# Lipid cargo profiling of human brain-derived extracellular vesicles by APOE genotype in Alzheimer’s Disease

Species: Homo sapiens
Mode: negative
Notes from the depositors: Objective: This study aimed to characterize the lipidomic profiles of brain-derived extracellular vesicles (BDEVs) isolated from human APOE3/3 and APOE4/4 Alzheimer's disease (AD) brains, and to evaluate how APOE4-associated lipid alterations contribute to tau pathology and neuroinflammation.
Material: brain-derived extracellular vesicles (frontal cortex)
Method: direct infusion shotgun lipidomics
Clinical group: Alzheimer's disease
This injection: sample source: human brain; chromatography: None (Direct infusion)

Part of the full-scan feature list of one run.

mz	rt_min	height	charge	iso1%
935.550	1.13	4.0e4	-	-
797.519	1.13	3.3e4	-	-
851.529	1.14	3.8e4	-	-
832.646	1.15	3.2e4	-	-
806.506	1.15	3.0e4	-	-
901.629	1.17	4.0e4	-	-
922.659	1.17	3.9e4	-	-
652.385	1.17	3.5e4	-	-
816.505	1.17	3.1e4	-	-
749.496	1.19	4.0e4	-	-
624.353	1.19	4.1e4	-	-
709.443	1.19	4.0e4	-	-
960.938	1.19	3.2e4	-	-
992.927	1.22	3.0e4	-	-
655.565	1.23	4.1e4	-	-
608.358	1.24	3.9e4	-	-
828.505	1.24	3.8e4	-	-
729.385	1.24	3.7e4	-	-
858.552	1.25	3.5e4	-	-
861.664	1.26	3.9e4	-	-
790.505	1.26	3.8e4	-	-
818.551	1.26	4.1e4	-	-
701.998	1.26	4.1e4	-	-
648.390	1.26	3.6e4	-	-
761.555	1.26	3.3e4	-	-
729.565	1.28	3.9e4	-	-
752.501	1.30	3.7e4	-	-
889.581	1.30	3.6e4	-	-
700.487	1.30	3.6e4	-	-
821.633	1.32	4.0e4	-	-
875.614	1.32	3.6e4	-	-
960.938	1.32	3.4e4	-	-
852.540	1.32	3.4e4	-	-
758.502	1.32	3.4e4	-	-
901.630	1.33	3.9e4	-	-
754.577	1.33	3.9e4	-	-
935.672	1.33	3.8e4	-	-
677.493	1.33	3.7e4	-	-
823.567	1.33	3.6e4	-	-
601.462	1.33	3.5e4	-	-
652.481	1.33	3.0e4	-	-
897.571	1.33	4.0e4	-	-
664.385	1.33	3.3e4	-	-
618.342	1.33	2.9e4	-	-
752.562	1.34	4.1e4	-	-
732.411	1.34	4.1e4	-	-
793.560	1.34	3.6e4	-	-
830.595	1.34	3.3e4	-	-
729.565	1.34	3.2e4	-	-
992.927	1.35	4.0e4	-	-
888.527	1.38	4.0e4	-	-
912.526	1.38	3.8e4	-	-
763.513	1.39	4.1e4	-	-
682.396	1.39	3.9e4	-	-
855.524	1.40	3.8e4	-	-
816.505	1.40	3.6e4	-	-
815.529	1.40	3.3e4	-	-
761.555	1.41	4.1e4	-	-
839.601	1.41	3.8e4	-	-
814.598	1.42	4.0e4	-	-
749.998	1.42	3.8e4	-	-
871.537	1.43	3.8e4	-	-
741.507	1.44	4.1e4	-	-
622.338	1.45	3.8e4	-	-
634.374	1.46	3.5e4	-	-
631.509	1.46	3.4e4	-	-
858.626	1.48	4.1e4	-	-
943.806	1.48	3.5e4	-	-
580.364	1.48	3.4e4	-	-
709.443	1.49	4.1e4	-	-
801.513	1.49	4.0e4	-	-
854.557	1.49	3.7e4	-	-
859.522	1.49	3.5e4	-	-
848.655	1.50	4.0e4	-	-
870.625	1.51	4.0e4	-	-
715.804	1.52	3.9e4	-	-
584.301	1.53	4.1e4	-	-
827.493	1.53	3.4e4	-	-
698.606	1.53	3.4e4	-	-
871.537	1.54	4.1e4	-	-
875.614	1.54	3.9e4	-	-
876.939	1.56	4.1e4	-	-
852.506	1.57	3.8e4	-	-
614.529	1.58	4.0e4	-	-
810.947	1.59	4.0e4	-	-
930.637	1.59	3.8e4	-	-
723.519	1.59	3.7e4	-	-
890.541	1.60	3.9e4	-	-
746.513	1.60	3.7e4	-	-
793.560	1.62	4.0e4	-	-
701.998	1.64	3.4e4	-	-
618.342	1.65	3.9e4	-	-
754.577	1.67	3.8e4	-	-
602.177	1.68	4.0e4	-	-
718.396	1.68	3.9e4	-	-
638.369	1.69	4.1e4	-	-
560.300	1.69	4.0e4	-	-
935.671	1.69	3.4e4	-	-
742.500	1.70	4.1e4	-	-
776.945	1.70	4.0e4	-	-
912.526	1.70	3.9e4	-	-
903.610	1.70	3.8e4	-	-
976.933	1.71	4.0e4	-	-
662.369	1.74	4.1e4	-	-
915.527	1.78	3.9e4	-	-
740.483	1.78	3.4e4	-	-
825.582	1.79	3.8e4	-	-
781.504	1.79	3.8e4	-	-
565.521	1.79	3.7e4	-	-
647.468	1.80	4.0e4	-	-
842.553	1.80	3.9e4	-	-
935.671	1.80	3.3e4	-	-
842.936	1.81	3.4e4	-	-
585.435	1.82	4.1e4	-	-
875.614	1.82	3.5e4	-	-
873.571	1.84	3.4e4	-	-
638.333	1.85	4.1e4	-	-
835.629	1.85	3.9e4	-	-
935.551	1.86	3.9e4	-	-
654.307	1.86	3.9e4	-	-
718.395	1.86	3.3e4	-	-
733.492	1.87	3.9e4	-	-
620.421	1.87	3.7e4	-	-
704.380	1.88	4.1e4	-	-
942.930	1.88	4.0e4	-	-
841.506	1.88	3.9e4	-	-
847.535	1.88	3.2e4	-	-
859.521	1.89	4.1e4	-	-
686.605	1.95	4.0e4	-	-
709.443	1.98	3.6e4	-	-
624.353	1.99	4.1e4	-	-
688.268	2.00	3.8e4	-	-
593.875	2.00	3.8e4	-	-
732.411	2.00	3.7e4	-	-
904.558	2.01	4.0e4	-	-
806.504	2.01	3.5e4	-	-
776.525	2.01	4.1e4	-	-
871.556	2.01	3.8e4	-	-
729.228	2.01	3.6e4	-	-
841.506	2.03	3.5e4	-	-
638.369	2.03	3.5e4	-	-
732.487	2.04	3.2e4	-	-
735.481	2.05	4.1e4	-	-
912.490	2.05	3.8e4	-	-
743.489	2.06	3.9e4	-	-
845.613	2.08	4.0e4	-	-
664.384	2.08	3.5e4	-	-
852.540	2.08	4.1e4	-	-
838.525	2.08	4.1e4	-	-
793.506	2.08	4.0e4	-	-
843.522	2.11	3.8e4	-	-
732.411	2.13	4.0e4	-	-
746.513	2.14	4.1e4	-	-
729.565	2.14	4.0e4	-	-
950.571	2.15	4.1e4	-	-
836.398	2.15	3.9e4	-	-
559.954	2.16	4.1e4	-	-
659.540	2.20	4.0e4	-	-
703.508	2.20	3.4e4	-	-
815.530	2.22	4.0e4	-	-
740.518	2.22	3.9e4	-	-
762.508	2.22	4.0e4	-	-
656.513	2.22	3.9e4	-	-
742.500	2.23	3.8e4	-	-
806.504	2.23	3.7e4	-	-
624.353	2.23	3.6e4	-	-
697.612	2.23	3.5e4	-	-
701.998	2.24	3.6e4	-	-
785.519	2.28	3.9e4	-	-
848.510	2.29	3.2e4	-	-
842.936	2.29	3.8e4	-	-
564.295	2.30	3.8e4	-	-
883.519	2.31	4.0e4	-	-
729.529	2.31	3.9e4	-	-
761.555	2.31	3.5e4	-	-
593.373	2.31	3.4e4	-	-
849.515	2.31	3.1e4	-	-
618.342	2.32	3.4e4	-	-
710.975	2.32	3.4e4	-	-
715.510	2.35	4.1e4	-	-
875.660	2.35	3.6e4	-	-
664.385	2.35	3.5e4	-	-
912.490	2.35	3.9e4	-	-
732.486	2.35	3.9e4	-	-
659.521	2.35	3.8e4	-	-
942.930	2.35	3.7e4	-	-
827.525	2.35	3.2e4	-	-
825.310	2.36	3.5e4	-	-
636.389	2.36	3.5e4	-	-
986.937	2.36	3.3e4	-	-
662.369	2.37	4.1e4	-	-
843.521	2.37	4.1e4	-	-
716.416	2.37	3.8e4	-	-
698.975	2.37	3.6e4	-	-
804.957	2.39	3.7e4	-	-
842.553	2.39	2.8e4	-	-
740.483	2.40	3.6e4	-	-
677.493	2.40	3.2e4	-	-
735.982	2.41	4.0e4	-	-
821.633	2.41	3.9e4	-	-
778.519	2.41	3.7e4	-	-
652.385	2.41	3.4e4	-	-
842.936	2.42	3.4e4	-	-
798.566	2.42	3.7e4	-	-
762.508	2.43	4.0e4	-	-
739.535	2.43	3.6e4	-	-
746.513	2.43	3.5e4	-	-
638.369	2.43	3.5e4	-	-
670.593	2.45	3.9e4	-	-
939.839	2.45	3.0e4	-	-
798.554	2.47	4.0e4	-	-
608.322	2.47	3.9e4	-	-
729.529	2.47	3.2e4	-	-
888.528	2.47	3.2e4	-	-
669.364	2.48	3.1e4	-	-
988.847	2.49	3.5e4	-	-
889.568	2.49	3.1e4	-	-
700.990	2.49	4.1e4	-	-
778.519	2.49	4.0e4	-	-
763.512	2.49	3.8e4	-	-
794.952	2.50	3.8e4	-	-
823.568	2.50	3.7e4	-	-
697.612	2.50	3.4e4	-	-
715.509	2.50	3.2e4	-	-
776.438	2.51	3.7e4	-	-
835.629	2.53	3.7e4	-	-
646.374	2.53	3.0e4	-	-
870.626	2.53	3.0e4	-	-
974.791	2.54	4.0e4	-	-
828.505	2.54	3.8e4	-	-
638.369	2.54	3.8e4	-	-
741.490	2.54	3.7e4	-	-
652.385	2.54	3.6e4	-	-
606.343	2.54	3.6e4	-	-
593.373	2.54	3.6e4	-	-
742.942	2.54	3.5e4	-	-
565.335	2.54	3.4e4	-	-
604.363	2.54	3.3e4	-	-
660.237	2.54	3.3e4	-	-
585.436	2.55	4.1e4	-	-
604.517	2.55	4.1e4	-	-
654.306	2.55	4.0e4	-	-
850.643	2.55	3.7e4	-	-
830.594	2.55	3.7e4	-	-
762.508	2.55	3.4e4	-	-
810.494	2.55	3.4e4	-	-
788.584	2.56	4.0e4	-	-
935.552	2.56	3.5e4	-	-
664.385	2.56	4.1e4	-	-
591.404	2.56	4.0e4	-	-
899.513	2.56	3.9e4	-	-
815.529	2.56	3.9e4	-	-
733.492	2.56	3.6e4	-	-
935.672	2.56	3.4e4	-	-
821.633	2.57	3.0e4	-	-
792.939	2.57	3.0e4	-	-
894.548	2.59	3.9e4	-	-
560.300	2.59	3.1e4	-	-
838.526	2.60	4.1e4	-	-
603.478	2.60	3.9e4	-	-
804.957	2.61	3.6e4	-	-
720.862	2.62	4.1e4	-	-
798.554	2.63	3.6e4	-	-
912.569	2.63	3.7e4	-	-
592.951	2.63	3.6e4	-	-
794.952	2.63	3.4e4	-	-
807.553	2.63	3.4e4	-	-
930.638	2.63	2.8e4	-	-
762.508	2.64	3.9e4	-	-
620.421	2.64	3.0e4	-	-
752.561	2.66	3.3e4	-	-
951.547	2.66	3.3e4	-	-
632.205	2.67	3.3e4	-	-
763.513	2.67	3.2e4	-	-
752.502	2.68	4.1e4	-	-
797.568	2.68	3.7e4	-	-
718.396	2.69	4.0e4	-	-
910.941	2.69	3.9e4	-	-
974.791	2.69	3.6e4	-	-
815.529	2.69	3.6e4	-	-
591.404	2.69	3.1e4	-	-
922.659	2.70	4.0e4	-	-
798.566	2.70	3.7e4	-	-
830.594	2.70	3.7e4	-	-
742.500	2.70	3.4e4	-	-
841.507	2.70	3.0e4	-	-
733.492	2.71	3.6e4	-	-
756.557	2.72	4.1e4	-	-
662.369	2.72	3.9e4	-	-
839.601	2.72	3.8e4	-	-
915.528	2.72	3.7e4	-	-
765.529	2.72	3.6e4	-	-
715.510	2.72	3.6e4	-	-
664.349	2.72	3.4e4	-	-
762.508	2.73	4.1e4	-	-
825.310	2.73	4.1e4	-	-
870.625	2.74	3.3e4	-	-
668.577	2.75	4.1e4	-	-
559.288	2.75	4.1e4	-	-
696.375	2.75	4.0e4	-	-
776.964	2.75	3.9e4	-	-
660.956	2.75	3.5e4	-	-
797.568	2.75	3.3e4	-	-
578.348	2.75	3.1e4	-	-
698.473	2.76	3.7e4	-	-
780.534	2.76	3.5e4	-	-
658.574	2.79	3.9e4	-	-
899.513	2.79	3.9e4	-	-
843.522	2.79	3.9e4	-	-
709.443	2.79	3.7e4	-	-
859.521	2.79	3.5e4	-	-
620.421	2.79	3.5e4	-	-
850.639	2.79	3.5e4	-	-
648.390	2.79	3.3e4	-	-
698.472	2.82	3.9e4	-	-
700.990	2.82	3.6e4	-	-
874.547	2.83	3.2e4	-	-
703.508	2.83	2.6e4	-	-
858.551	2.83	3.7e4	-	-
568.971	2.84	4.1e4	-	-
930.638	2.84	4.0e4	-	-
659.521	2.84	3.7e4	-	-
743.489	2.85	4.0e4	-	-
853.849	2.86	3.5e4	-	-
733.492	2.87	4.0e4	-	-
986.937	2.88	3.8e4	-	-
838.395	2.89	3.3e4	-	-
841.542	2.89	2.5e4	-	-
634.374	2.90	3.2e4	-	-
681.580	2.90	3.7e4	-	-
762.508	2.90	3.6e4	-	-
788.584	2.90	3.6e4	-	-
575.483	2.90	3.5e4	-	-
604.517	2.90	3.5e4	-	-
608.358	2.90	3.3e4	-	-
559.288	2.90	3.1e4	-	-
694.958	2.91	3.5e4	-	-
827.523	2.91	3.5e4	-	-
951.547	2.91	3.0e4	-	-
710.953	2.93	3.3e4	-	-
922.659	2.94	3.7e4	-	-
794.604	2.94	3.6e4	-	-
845.613	2.95	3.8e4	-	-
854.557	2.95	3.6e4	-	-
821.859	2.96	3.8e4	-	-
830.594	2.96	3.7e4	-	-
835.629	2.96	3.6e4	-	-
894.548	2.96	3.6e4	-	-
743.489	2.96	3.5e4	-	-
758.500	2.96	3.1e4	-	-
709.443	2.97	4.1e4	-	-
678.364	2.97	3.9e4	-	-
674.369	2.97	3.9e4	-	-
622.338	2.97	3.9e4	-	-
710.974	2.97	3.8e4	-	-
638.369	2.97	3.5e4	-	-
846.532	2.97	3.3e4	-	-
937.944	2.97	3.1e4	-	-
939.839	2.97	3.0e4	-	-
632.358	2.97	2.8e4	-	-
580.364	2.98	3.8e4	-	-
692.416	2.99	3.2e4	-	-
654.365	3.01	3.9e4	-	-
736.407	3.02	3.8e4	-	-
804.957	3.03	3.9e4	-	-
971.946	3.05	3.4e4	-	-
762.508	3.05	2.6e4	-	-
716.416	3.06	3.5e4	-	-
660.957	3.06	3.3e4	-	-
794.952	3.07	3.9e4	-	-
659.540	3.07	3.4e4	-	-
642.948	3.08	4.0e4	-	-
935.551	3.08	3.7e4	-	-
981.558	3.08	3.7e4	-	-
950.572	3.08	3.5e4	-	-
810.494	3.08	3.3e4	-	-
710.954	3.08	3.1e4	-	-
710.974	3.08	3.1e4	-	-
632.358	3.08	3.0e4	-	-
734.500	3.08	2.9e4	-	-
735.482	3.09	4.1e4	-	-
662.369	3.09	4.1e4	-	-
827.494	3.09	4.1e4	-	-
821.633	3.09	4.1e4	-	-
782.498	3.09	3.8e4	-	-
776.964	3.09	3.8e4	-	-
816.505	3.09	3.7e4	-	-
678.437	3.09	3.7e4	-	-
798.567	3.09	3.7e4	-	-
664.385	3.09	3.7e4	-	-
827.525	3.09	3.7e4	-	-
726.948	3.09	3.6e4	-	-
894.548	3.09	3.4e4	-	-
638.332	3.09	3.3e4	-	-
661.548	3.09	3.2e4	-	-
825.310	3.09	3.2e4	-	-
608.358	3.09	3.1e4	-	-
802.961	3.10	3.0e4	-	-
710.473	3.11	3.9e4	-	-
830.555	3.12	3.4e4	-	-
